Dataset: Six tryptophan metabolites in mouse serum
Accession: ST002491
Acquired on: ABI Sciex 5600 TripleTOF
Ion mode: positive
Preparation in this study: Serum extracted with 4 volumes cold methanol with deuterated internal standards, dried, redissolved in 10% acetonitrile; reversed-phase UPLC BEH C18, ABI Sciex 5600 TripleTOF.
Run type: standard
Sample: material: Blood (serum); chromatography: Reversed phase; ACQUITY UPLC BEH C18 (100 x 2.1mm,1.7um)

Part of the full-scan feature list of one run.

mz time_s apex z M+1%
359.204 692 1.5e2 - -
335.219 692 1.4e2 - -
125.094 692 1.3e2 - -
229.140 692 1.2e2 - -
115.940 692 1.1e2 - -
325.202 692 1.0e2 - -
138.979 692 9.3e1 - -
181.081 692 9.1e1 - -
135.081 692 7.9e1 - -
167.105 692 6.6e1 - -
301.160 692 5.9e1 - -
55.007 694 2.6e2 - -
197.077 697 1.1e2 - -
245.884 697 7.5e1 - -
297.167 697 5.7e1 - -
277.136 702 3.0e2 - -
267.160 702 1.0e2 - -
437.236 702 9.5e1 - -
215.087 702 7.0e1 - -
383.183 705 3.2e2 - -
268.187 705 2.6e2 - -
211.169 705 2.2e2 - -
175.147 705 8.9e1 - -
193.158 707 1.7e2 - -
857.579 710 1.2e2 - -
657.236 710 1.2e2 - -
295.153 710 6.7e1 - -
325.163 710 6.3e1 - -
79.996 710 4.2e1 - -
265.104 712 3.5e2 - -
546.353 712 1.7e2 - -
235.167 712 1.6e2 - -
327.077 712 1.5e2 - -
371.102 712 1.1e2 - -
237.109 712 1.1e2 - -
281.173 712 1.1e2 - -
301.075 712 9.6e1 - -
323.184 712 9.4e1 - -
164.141 712 7.6e1 - -
177.055 712 6.7e1 - -
137.963 712 5.5e1 - -
194.160 712 5.1e1 - -
427.207 715 4.6e2 - -
299.120 715 3.8e2 - -
249.186 715 3.6e2 - -
313.143 715 3.0e2 - -
265.141 715 2.8e2 - -
279.157 715 2.8e2 - -
519.139 715 2.6e2 - -
123.098 715 1.6e2 - -
234.095 715 1.5e2 - -
417.243 715 1.2e2 - -
252.185 715 1.0e2 - -
84.497 715 9.0e1 - -
178.122 715 8.7e1 - -
151.111 715 8.1e1 - -
109.100 715 5.1e1 - -
74.060 715 4.2e1 - -
225.148 718 3.3e2 - -
367.256 720 1.8e2 - -
525.283 720 1.7e2 - -
221.151 720 1.6e2 - -
247.129 720 1.3e2 - -
353.155 720 1.2e2 - -
215.125 720 9.0e1 - -
167.070 720 7.2e1 - -
227.164 723 2.0e2 - -
522.353 725 2.4e2 1 37
305.170 725 1.7e2 - -
223.134 725 1.4e2 - -
251.125 725 1.1e2 - -
211.170 725 1.1e2 - -
235.171 725 1.1e2 - -
365.194 725 1.0e2 - -
230.248 728 6.9e2 - -
279.092 728 2.6e2 - -
392.286 728 2.6e2 - -
281.175 728 2.0e2 - -
341.160 728 2.0e2 - -
528.313 728 1.9e2 - -
237.149 728 1.4e2 - -
359.203 728 1.3e2 - -
868.534 728 1.3e2 - -
193.083 728 1.2e2 - -
219.136 728 1.2e2 - -
253.140 728 1.2e2 - -
567.321 728 1.2e2 - -
265.180 728 1.0e2 - -
91.504 728 9.6e1 - -
480.304 728 9.3e1 - -
367.207 728 8.8e1 - -
353.232 728 8.6e1 - -
381.185 730 4.8e2 - -
569.334 730 3.8e2 - -
413.786 730 2.6e2 - -
301.139 730 1.8e2 - -
481.261 730 1.5e2 - -
357.187 730 1.3e2 - -
293.173 730 1.1e2 - -
97.954 730 1.1e2 - -
